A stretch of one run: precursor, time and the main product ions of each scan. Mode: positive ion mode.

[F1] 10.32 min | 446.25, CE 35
strong (>30%): 415.20
weak (<5%): 281.16 295.16 397.27

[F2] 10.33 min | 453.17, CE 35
strong (>30%): 407.11 434.19 435.13
medium (5-30%): 191.17 241.01 281.27 296.13 311.31 319.10 365.15 378.72 408.94 425.03 435.93

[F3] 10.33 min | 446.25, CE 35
strong (>30%): 415.17
weak (<5%): 281.14 295.12 397.21

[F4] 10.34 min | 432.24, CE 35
strong (>30%): 415.25

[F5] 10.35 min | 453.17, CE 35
strong (>30%): 409.09 425.09 434.23 435.26 438.04
medium (5-30%): 291.21 311.26 337.08 407.17 410.32 417.21 418.25 449.00 453.12

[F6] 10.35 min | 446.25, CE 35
strong (>30%): 415.25
weak (<5%): 281.16 295.17 397.24 414.58 415.86

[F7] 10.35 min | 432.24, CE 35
strong (>30%): 415.15

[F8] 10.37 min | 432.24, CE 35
strong (>30%): 415.21

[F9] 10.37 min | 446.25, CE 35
strong (>30%): 415.19
weak (<5%): 281.23 295.23 397.25

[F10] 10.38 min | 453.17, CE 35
strong (>30%): 406.95 434.15 435.26 436.21
medium (5-30%): 366.31 367.18 411.14 418.27 419.16 425.54 433.25 438.20 439.12 453.14

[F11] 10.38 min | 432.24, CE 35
strong (>30%): 415.21

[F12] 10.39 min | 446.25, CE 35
strong (>30%): 415.21
weak (<5%): 295.11 397.30 430.09

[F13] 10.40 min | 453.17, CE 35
strong (>30%): 184.09 407.19 420.22 434.13 435.11
medium (5-30%): 367.01 393.16 406.46 408.38 419.16 421.17 436.12 437.10 438.12

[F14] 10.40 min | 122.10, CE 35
strong (>30%): 102.07 104.10
weak (<5%): 81.48 93.05 94.03

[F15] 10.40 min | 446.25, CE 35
strong (>30%): 415.13
weak (<5%): 281.12 295.11 397.22 430.12

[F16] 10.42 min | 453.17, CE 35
strong (>30%): 184.08 434.26 435.20
medium (5-30%): 291.23 385.16 407.07 408.17 410.97 412.19 419.33 436.21 438.01 444.09 453.32

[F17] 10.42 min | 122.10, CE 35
strong (>30%): 102.04 104.04
medium (5-30%): 81.47
weak (<5%): 93.07 94.02

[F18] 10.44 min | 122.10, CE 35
strong (>30%): 101.92 104.04
medium (5-30%): 81.49
weak (<5%): 93.03 94.03 95.09

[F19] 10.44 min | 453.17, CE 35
strong (>30%): 184.09 434.21 435.21
medium (5-30%): 185.09 406.67 407.28 409.10 436.18 438.04 439.04 453.06
weak (<5%): 411.25 425.16 437.07

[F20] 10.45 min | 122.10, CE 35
strong (>30%): 102.01 104.00
medium (5-30%): 81.43
weak (<5%): 93.05 94.06 95.16

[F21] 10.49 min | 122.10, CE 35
strong (>30%): 101.97 104.10
medium (5-30%): 81.49
weak (<5%): 93.00 94.00

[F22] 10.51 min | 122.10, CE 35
strong (>30%): 102.04 104.00
medium (5-30%): 81.50
weak (<5%): 93.08 94.10

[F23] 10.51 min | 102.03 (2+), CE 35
strong (>30%): 81.55
medium (5-30%): 58.97 59.98 90.46
weak (<5%): 61.06 84.97

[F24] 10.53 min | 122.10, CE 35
strong (>30%): 102.05 104.03
medium (5-30%): 81.45
weak (<5%): 93.04 93.97 101.36

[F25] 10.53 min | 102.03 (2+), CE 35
strong (>30%): 81.54
medium (5-30%): 59.95 90.44
weak (<5%): 58.93 60.97

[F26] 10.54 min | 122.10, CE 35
strong (>30%): 102.05 103.98
medium (5-30%): 81.46
weak (<5%): 93.01 94.08

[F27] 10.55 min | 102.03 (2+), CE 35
strong (>30%): 81.43
medium (5-30%): 59.97 90.49
weak (<5%): 58.97 61.00

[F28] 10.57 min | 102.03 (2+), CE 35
strong (>30%): 81.47
medium (5-30%): 59.00 59.97 90.46

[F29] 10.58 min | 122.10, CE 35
strong (>30%): 102.04 103.99
medium (5-30%): 81.48
weak (<5%): 93.14 94.14

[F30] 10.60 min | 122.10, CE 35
strong (>30%): 102.06 104.03
medium (5-30%): 81.46
weak (<5%): 94.04

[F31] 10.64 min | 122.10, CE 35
strong (>30%): 102.03 103.98
medium (5-30%): 81.45
weak (<5%): 93.14 94.02

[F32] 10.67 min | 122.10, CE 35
strong (>30%): 102.01 104.00
medium (5-30%): 81.56
weak (<5%): 93.05 94.07

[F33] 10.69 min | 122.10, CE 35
strong (>30%): 102.01 104.05
medium (5-30%): 81.46
weak (<5%): 93.04 94.02 101.15

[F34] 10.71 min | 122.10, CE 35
strong (>30%): 101.99 104.06
medium (5-30%): 81.45
weak (<5%): 93.15 94.09 95.10 101.35 105.05

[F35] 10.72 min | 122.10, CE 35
strong (>30%): 102.04 104.05
medium (5-30%): 81.48
weak (<5%): 93.12 94.02 101.15 105.07

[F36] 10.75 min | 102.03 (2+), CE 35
strong (>30%): 81.44
medium (5-30%): 59.96 90.49
weak (<5%): 58.91 61.00

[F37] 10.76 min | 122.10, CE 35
strong (>30%): 102.06 103.98
medium (5-30%): 81.47
weak (<5%): 93.08 94.08

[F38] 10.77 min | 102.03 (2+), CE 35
strong (>30%): 81.54
medium (5-30%): 58.94 59.97 90.54
weak (<5%): 61.03

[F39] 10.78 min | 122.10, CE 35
strong (>30%): 101.99 104.06
medium (5-30%): 81.48
weak (<5%): 94.10 101.19

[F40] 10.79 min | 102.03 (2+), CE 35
strong (>30%): 81.51
medium (5-30%): 58.98 59.99 90.50
weak (<5%): 61.04

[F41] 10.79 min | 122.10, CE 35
strong (>30%): 102.02 103.99
medium (5-30%): 81.50
weak (<5%): 93.06 94.08 95.14

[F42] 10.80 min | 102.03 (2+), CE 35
strong (>30%): 81.55
medium (5-30%): 58.91 59.97 90.54
weak (<5%): 60.99

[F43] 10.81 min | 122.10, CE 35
strong (>30%): 101.98 104.07
medium (5-30%): 81.50
weak (<5%): 93.08 94.06 101.29

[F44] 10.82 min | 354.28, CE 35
strong (>30%): 103.04 175.05 336.34 337.23
medium (5-30%): 261.23 267.01 279.27 335.31
weak (<5%): 173.79 243.26

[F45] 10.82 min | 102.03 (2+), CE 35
strong (>30%): 81.56
medium (5-30%): 58.97 59.98 90.41
weak (<5%): 61.01

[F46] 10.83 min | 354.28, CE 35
strong (>30%): 103.05 175.07 337.24
medium (5-30%): 335.34 336.38
weak (<5%): 261.34 267.11 279.26

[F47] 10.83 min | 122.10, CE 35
strong (>30%): 102.03 104.07
medium (5-30%): 81.45
weak (<5%): 94.08 101.23

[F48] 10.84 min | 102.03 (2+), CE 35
strong (>30%): 81.46
medium (5-30%): 58.92 59.98 90.48
weak (<5%): 60.96

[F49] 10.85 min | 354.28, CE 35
strong (>30%): 103.08 175.10
medium (5-30%): 336.44 337.25
weak (<5%): 335.34

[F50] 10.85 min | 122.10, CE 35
strong (>30%): 102.02 104.03
medium (5-30%): 81.47
weak (<5%): 94.04

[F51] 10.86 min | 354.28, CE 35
strong (>30%): 103.09 175.06 337.11
medium (5-30%): 176.11 338.16
weak (<5%): 104.08 335.72

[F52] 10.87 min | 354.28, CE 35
strong (>30%): 103.06 175.11
medium (5-30%): 336.58 337.27
weak (<5%): 335.57

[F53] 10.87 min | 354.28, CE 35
strong (>30%): 103.10 175.06 337.32
medium (5-30%): 176.11 336.66
weak (<5%): 104.13 338.25

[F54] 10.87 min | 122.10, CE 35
strong (>30%): 101.95 104.02
medium (5-30%): 81.52
weak (<5%): 93.18 94.05 95.05

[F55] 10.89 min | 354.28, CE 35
strong (>30%): 103.05 175.09
medium (5-30%): 336.38 337.16
weak (<5%): 163.21

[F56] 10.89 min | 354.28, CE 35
strong (>30%): 103.08 175.09 337.19
medium (5-30%): 176.11 338.25
weak (<5%): 104.05

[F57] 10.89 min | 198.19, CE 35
strong (>30%): 69.01 81.06 83.07 93.07 95.06 97.11 100.11 107.12 111.06 121.00 128.10 179.16 180.19 181.13

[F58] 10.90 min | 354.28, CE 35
strong (>30%): 103.08 175.05
medium (5-30%): 336.55 337.23

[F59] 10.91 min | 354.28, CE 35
strong (>30%): 103.06 175.07 337.10
medium (5-30%): 176.10
weak (<5%): 104.05 338.21

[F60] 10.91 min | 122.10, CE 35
strong (>30%): 102.08 104.00
medium (5-30%): 81.41
weak (<5%): 93.09 94.06 101.17

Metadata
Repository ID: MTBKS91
